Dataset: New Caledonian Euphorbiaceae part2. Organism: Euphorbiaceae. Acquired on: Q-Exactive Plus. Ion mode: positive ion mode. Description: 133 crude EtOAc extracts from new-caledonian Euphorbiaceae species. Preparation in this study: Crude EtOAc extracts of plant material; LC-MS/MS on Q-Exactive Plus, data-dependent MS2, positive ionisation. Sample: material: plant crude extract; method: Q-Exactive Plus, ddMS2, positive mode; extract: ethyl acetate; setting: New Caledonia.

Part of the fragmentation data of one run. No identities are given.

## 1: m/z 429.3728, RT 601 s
ProductMz | 165.0909 | 57.0706 | 163.1115 | 71.0861 | 205.1222 | 177.0908 | 191.1063 | 164.0831 | 149.0959 | 85.1016
RA | 100 | 15 | 15 | 13 | 12 | 12 | 11 | 10 | 9 | 7

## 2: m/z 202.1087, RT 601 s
ProductMz | 161.0820 | 202.1084 | 120.0557 | 162.0888 | 134.0712 | 79.0295 | 93.0450 | 121.0637 | 179.0926 | 175.0975
RA | 100 | 20 | 17 | 7 | 6 | 6 | 5 | 5 | 5 | 4

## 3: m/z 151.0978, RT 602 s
ProductMz | 151.0975 | 111.0793 | 110.0715 | 124.0870 | 109.0764 | 67.0296 | 69.0453 | 68.0500 | 134.0711 | 83.0608
RA | 100 | 84 | 52 | 18 | 16 | 13 | 12 | 11 | 11 | 10

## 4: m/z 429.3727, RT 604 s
ProductMz | 165.0909 | 57.0706 | 205.1221 | 163.1116 | 71.0861 | 191.1065 | 177.0909 | 164.0832 | 149.0959 | 95.0859
RA | 100 | 15 | 14 | 13 | 13 | 11 | 11 | 10 | 10 | 6

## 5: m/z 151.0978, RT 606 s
ProductMz | 151.0976 | 111.0793 | 110.0715 | 124.0870 | 109.0764 | 69.0453 | 67.0296 | 68.0501 | 134.0712 | 83.0608
RA | 100 | 79 | 52 | 17 | 16 | 12 | 11 | 11 | 11 | 11

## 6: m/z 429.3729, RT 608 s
ProductMz | 165.0908 | 57.0705 | 205.1221 | 163.1115 | 164.0829 | 71.0860 | 191.1064 | 177.0909 | 149.0959 | 85.1015
RA | 100 | 16 | 14 | 14 | 13 | 12 | 12 | 11 | 10 | 7

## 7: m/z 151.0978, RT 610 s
ProductMz | 151.0976 | 111.0794 | 110.0716 | 109.0764 | 124.0871 | 134.0712 | 67.0297 | 69.0453 | 68.0501 | 83.0609
RA | 100 | 78 | 47 | 16 | 16 | 10 | 10 | 10 | 9 | 8

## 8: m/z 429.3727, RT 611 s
ProductMz | 165.0909 | 57.0706 | 205.1221 | 71.0861 | 163.1116 | 177.0909 | 164.0831 | 191.1066 | 149.0959 | 85.1016
RA | 100 | 16 | 14 | 13 | 13 | 12 | 11 | 11 | 9 | 7

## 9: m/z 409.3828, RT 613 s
ProductMz | 95.0859 | 137.1324 | 81.0704 | 109.1014 | 123.1169 | 121.1013 | 149.1323 | 135.1167 | 107.0857 | 231.2105
RA | 100 | 61 | 58 | 57 | 34 | 31 | 27 | 23 | 21 | 21

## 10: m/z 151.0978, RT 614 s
ProductMz | 151.0976 | 111.0793 | 110.0715 | 124.0870 | 109.0764 | 67.0297 | 134.0711 | 69.0453 | 68.0501 | 83.0608
RA | 100 | 81 | 47 | 17 | 14 | 13 | 13 | 10 | 9 | 9

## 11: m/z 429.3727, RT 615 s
ProductMz | 165.0909 | 57.0706 | 163.1116 | 164.0830 | 71.0861 | 205.1222 | 191.1065 | 177.0908 | 149.0959 | 81.0703
RA | 100 | 15 | 13 | 13 | 13 | 12 | 12 | 11 | 10 | 6

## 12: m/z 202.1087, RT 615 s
ProductMz | 161.0821 | 202.1086 | 120.0558 | 162.0883 | 179.0927 | 134.0712 | 79.0296 | 93.0451 | 121.0640 | 175.0974
RA | 100 | 20 | 18 | 7 | 6 | 5 | 5 | 5 | 5 | 5

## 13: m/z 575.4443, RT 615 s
ProductMz | 81.0706 | 107.0858 | 95.0858 | 121.1004 | 65.9362 | 65.9314 | 65.9391 | 74.0967 | 109.1016 | 140.0867
RA | 100 | 92 | 76 | 56 | 56 | 54 | 54 | 53 | 51 | 50

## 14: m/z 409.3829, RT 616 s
ProductMz | 95.0859 | 137.1324 | 81.0703 | 109.1014 | 121.1013 | 123.1169 | 135.1167 | 231.2105 | 149.1322 | 107.0857
RA | 100 | 66 | 57 | 52 | 34 | 33 | 31 | 30 | 29 | 21

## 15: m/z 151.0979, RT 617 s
ProductMz | 151.0977 | 111.0794 | 110.0716 | 124.0871 | 109.0765 | 134.0713 | 69.0454 | 68.0501 | 67.0297 | 83.0609
RA | 100 | 83 | 48 | 18 | 13 | 11 | 10 | 9 | 9 | 8

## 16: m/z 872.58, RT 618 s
ProductMz | 533.2540 | 593.2739 | 534.2574 | 594.2780 | 592.2674 | 459.2166 | 460.2221 | 461.2287 | 535.2586 | 519.2372
RA | 100 | 73 | 57 | 36 | 25 | 13 | 12 | 8 | 8 | 6

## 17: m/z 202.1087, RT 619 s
ProductMz | 161.0820 | 202.1087 | 120.0557 | 93.0451 | 162.0879 | 179.0925 | 79.0296 | 121.0640 | 134.0711
RA | 100 | 19 | 16 | 6 | 6 | 6 | 5 | 5 | 5

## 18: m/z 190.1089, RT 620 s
ProductMz | 149.0820 | 190.1082 | 148.0867 | 150.0902 | 107.0607 | 80.0500 | 122.0714 | 108.0562 | 67.0296 | 163.0975
RA | 100 | 70 | 64 | 46 | 43 | 26 | 21 | 21 | 19 | 19

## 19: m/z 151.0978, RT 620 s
ProductMz | 151.0976 | 111.0793 | 110.0715 | 124.0870 | 109.0764 | 67.0297 | 68.0500 | 134.0712 | 83.0608 | 69.0453
RA | 100 | 85 | 46 | 18 | 16 | 14 | 11 | 10 | 9 | 8

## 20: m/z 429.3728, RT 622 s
ProductMz | 165.0909 | 164.0831 | 57.0706 | 205.1223 | 163.1115 | 71.0861 | 149.0959 | 177.0908 | 191.1064 | 85.1016
RA | 100 | 16 | 14 | 13 | 12 | 12 | 11 | 11 | 10 | 6

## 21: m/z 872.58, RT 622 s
ProductMz | 533.2545 | 593.2744 | 534.2578 | 594.2782 | 592.2678 | 459.2176 | 460.2227 | 535.2603 | 461.2295 | 519.2394
RA | 100 | 69 | 58 | 37 | 29 | 14 | 13 | 8 | 7 | 6

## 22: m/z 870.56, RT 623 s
ProductMz | 533.2545 | 593.2754 | 592.2673 | 459.2173 | 519.2381 | 531.2391 | 460.2242 | 532.2454 | 492.2520
RA | 100 | 57 | 35 | 18 | 10 | 8 | 7 | 6 | 5

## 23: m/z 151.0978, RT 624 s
ProductMz | 151.0976 | 111.0793 | 110.0715 | 109.0763 | 124.0870 | 69.0453 | 134.0712 | 68.0500 | 67.0296 | 83.0608
RA | 100 | 82 | 46 | 17 | 16 | 11 | 11 | 10 | 10 | 9

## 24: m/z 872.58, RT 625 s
ProductMz | 533.2543 | 593.2742 | 534.2574 | 594.2781 | 592.2673 | 459.2173 | 460.2223 | 535.2606 | 461.2296 | 519.2372
RA | 100 | 71 | 56 | 34 | 27 | 14 | 12 | 7 | 7 | 6

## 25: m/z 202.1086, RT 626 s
ProductMz | 161.0820 | 202.1086 | 120.0557 | 162.0882 | 134.0712 | 179.0925 | 93.0451 | 121.0639 | 102.0915 | 175.0977
RA | 100 | 19 | 18 | 7 | 6 | 5 | 5 | 4 | 4 | 4

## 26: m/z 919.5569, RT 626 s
ProductMz | 491.2439 | 563.2648 | 519.2798 | 477.2693 | 503.2453 | 518.2298 | 535.2635 | 475.2103 | 311.2941 | 492.2471
RA | 100 | 70 | 55 | 55 | 46 | 45 | 40 | 40 | 28 | 28

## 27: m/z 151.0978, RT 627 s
ProductMz | 151.0976 | 111.0794 | 110.0715 | 124.0870 | 109.0764 | 134.0712 | 68.0501 | 69.0453 | 83.0608 | 67.0296
RA | 100 | 82 | 50 | 17 | 15 | 12 | 11 | 11 | 10 | 9

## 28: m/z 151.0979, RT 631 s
ProductMz | 151.0978 | 111.0795 | 110.0717 | 67.0297 | 109.0765 | 124.0872 | 134.0712 | 68.0501 | 68.0331 | 69.0454
RA | 100 | 85 | 49 | 17 | 15 | 15 | 11 | 10 | 9 | 9

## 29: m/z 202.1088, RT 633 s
ProductMz | 161.0821 | 202.1087 | 120.0558 | 162.0885 | 134.0713 | 93.0451 | 179.0929 | 79.0296 | 121.0639 | 64.0347
RA | 100 | 18 | 15 | 6 | 6 | 5 | 5 | 5 | 5 | 4

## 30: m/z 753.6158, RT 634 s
ProductMz | 753.6165 | 160.0857 | 108.0548 | 201.1255 | 176.1177 | 228.1480 | 327.2323 | 329.2452 | 260.1750 | 159.1156
RA | 100 | 31 | 24 | 12 | 10 | 9 | 8 | 7 | 7 | 6

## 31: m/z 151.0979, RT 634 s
ProductMz | 151.0977 | 111.0794 | 110.0716 | 124.0871 | 109.0764 | 134.0713 | 69.0453 | 68.0501 | 67.0297 | 83.0609
RA | 100 | 79 | 46 | 15 | 15 | 11 | 9 | 9 | 9 | 8

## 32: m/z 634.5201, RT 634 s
ProductMz | 81.0704 | 204.1746 | 95.0859 | 107.0858 | 93.0703 | 69.0705 | 634.5237 | 121.1013 | 616.5096 | 105.0701
RA | 100 | 97 | 64 | 62 | 57 | 54 | 50 | 49 | 37 | 34

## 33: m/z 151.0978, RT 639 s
ProductMz | 151.0976 | 111.0794 | 110.0715 | 124.0870 | 109.0765 | 134.0712 | 67.0297 | 68.0500 | 69.0453 | 83.0609
RA | 100 | 74 | 45 | 16 | 14 | 11 | 10 | 10 | 9 | 8

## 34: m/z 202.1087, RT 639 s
ProductMz | 161.0820 | 202.1086 | 120.0557 | 162.0890 | 134.0711 | 93.0451 | 179.0924 | 102.0915 | 79.0294 | 175.0978
RA | 100 | 19 | 17 | 6 | 6 | 6 | 5 | 5 | 5 | 4

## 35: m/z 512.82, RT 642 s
ProductMz | 89.0600 | 318.7931 | 166.9870 | 127.9722 | 192.2485 | 422.3481
RA | 100 | 79 | 73 | 60 | 60 | 54

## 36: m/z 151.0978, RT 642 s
ProductMz | 151.0976 | 111.0794 | 110.0715 | 124.0870 | 109.0764 | 134.0712 | 67.0297 | 69.0453 | 68.0500 | 83.0608
RA | 100 | 80 | 50 | 17 | 15 | 11 | 11 | 10 | 10 | 9

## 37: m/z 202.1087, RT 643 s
ProductMz | 161.0819 | 202.1084 | 120.0556 | 162.0877 | 93.0450 | 175.0974 | 179.0923 | 134.0711 | 121.0637 | 79.0294
RA | 100 | 19 | 16 | 7 | 6 | 5 | 5 | 5 | 5 | 5

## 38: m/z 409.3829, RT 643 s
ProductMz | 95.0859 | 109.1014 | 81.0703 | 137.1322 | 123.1168 | 121.1013 | 149.1326 | 135.1166 | 308.8060 | 107.0856
RA | 100 | 77 | 49 | 43 | 40 | 34 | 32 | 23 | 23 | 22

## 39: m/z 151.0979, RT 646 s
ProductMz | 151.0976 | 111.0794 | 110.0716 | 124.0870 | 109.0764 | 69.0453 | 134.0713 | 67.0297 | 68.0500 | 83.0608
RA | 100 | 77 | 46 | 16 | 14 | 12 | 12 | 11 | 11 | 9

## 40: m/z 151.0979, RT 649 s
ProductMz | 151.0976 | 111.0794 | 110.0715 | 124.0870 | 109.0764 | 134.0711 | 69.0453 | 67.0296 | 83.0608 | 68.0501
RA | 100 | 82 | 46 | 16 | 15 | 11 | 10 | 10 | 9 | 9

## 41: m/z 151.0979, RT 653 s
ProductMz | 151.0977 | 111.0794 | 110.0716 | 124.0871 | 109.0765 | 134.0713 | 69.0453 | 67.0297 | 68.0501 | 84.0561
RA | 100 | 82 | 45 | 15 | 15 | 12 | 10 | 9 | 9 | 8

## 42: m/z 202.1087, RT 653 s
ProductMz | 161.0821 | 202.1086 | 120.0557 | 162.0876 | 93.0451 | 79.0296 | 179.0925 | 134.0716 | 102.0917 | 121.0640
RA | 100 | 18 | 16 | 7 | 6 | 5 | 5 | 5 | 4 | 4

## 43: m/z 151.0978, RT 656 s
ProductMz | 151.0976 | 111.0794 | 110.0715 | 124.0870 | 109.0764 | 67.0297 | 68.0501 | 134.0712 | 69.0453 | 83.0608
RA | 100 | 82 | 47 | 17 | 16 | 13 | 11 | 10 | 10 | 9

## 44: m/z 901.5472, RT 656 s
ProductMz | 545.2180 | 573.2128 | 499.2121 | 517.2231 | 546.2211 | 529.2227 | 605.2388 | 555.2024 | 518.2280 | 574.2155
RA | 100 | 29 | 25 | 24 | 24 | 22 | 13 | 8 | 8 | 6

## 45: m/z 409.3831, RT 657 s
ProductMz | 95.0859 | 137.1325 | 109.1015 | 81.0704 | 123.1168 | 121.1014 | 149.1324 | 231.2106 | 135.1169 | 107.0858
RA | 100 | 63 | 61 | 53 | 40 | 35 | 31 | 29 | 28 | 24

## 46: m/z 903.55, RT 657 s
ProductMz | 546.2214 | 545.2182 | 547.2242 | 500.2171 | 574.2164 | 530.2263 | 518.2268 | 499.2117 | 529.2226 | 517.2224
RA | 100 | 53 | 32 | 26 | 25 | 24 | 21 | 16 | 15 | 14

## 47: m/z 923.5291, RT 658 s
ProductMz | 551.2051 | 595.1945 | 552.2079 | 645.2307 | 601.2418 | 569.2158 | 596.1984 | 586.2172 | 585.2114
RA | 100 | 21 | 20 | 7 | 6 | 6 | 5 | 4 | 4

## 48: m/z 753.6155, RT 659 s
ProductMz | 245.1510 | 753.6196 | 327.2302 | 125.0576 | 81.0704 | 107.0859 | 245.1746 | 93.0705 | 69.0707 | 57.0706
RA | 100 | 32 | 10 | 10 | 10 | 5 | 4 | 4 | 4 | 4

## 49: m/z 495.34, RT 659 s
ProductMz | 318.7917 | 336.8023 | 308.8075 | 325.8104 | 285.8153 | 319.7947 | 363.7888 | 291.8043 | 381.8006 | 208.8827
RA | 100 | 71 | 26 | 20 | 17 | 16 | 14 | 13 | 11 | 11

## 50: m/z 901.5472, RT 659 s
ProductMz | 545.2183 | 573.2129 | 499.2125 | 529.2234 | 517.2234 | 546.2213 | 605.2393 | 555.2027 | 518.2274 | 574.2162
RA | 100 | 27 | 24 | 24 | 24 | 24 | 11 | 8 | 8 | 8

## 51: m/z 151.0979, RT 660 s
ProductMz | 151.0977 | 111.0794 | 110.0716 | 124.0870 | 67.0297 | 109.0765 | 134.0713 | 68.0501 | 69.0453 | 83.0609
RA | 100 | 82 | 46 | 16 | 15 | 13 | 10 | 10 | 10 | 8

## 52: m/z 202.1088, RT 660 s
ProductMz | 161.0821 | 202.1087 | 120.0558 | 79.0295 | 162.0881 | 179.0927 | 93.0451 | 134.0713 | 121.0639
RA | 100 | 18 | 17 | 6 | 6 | 6 | 5 | 5 | 4
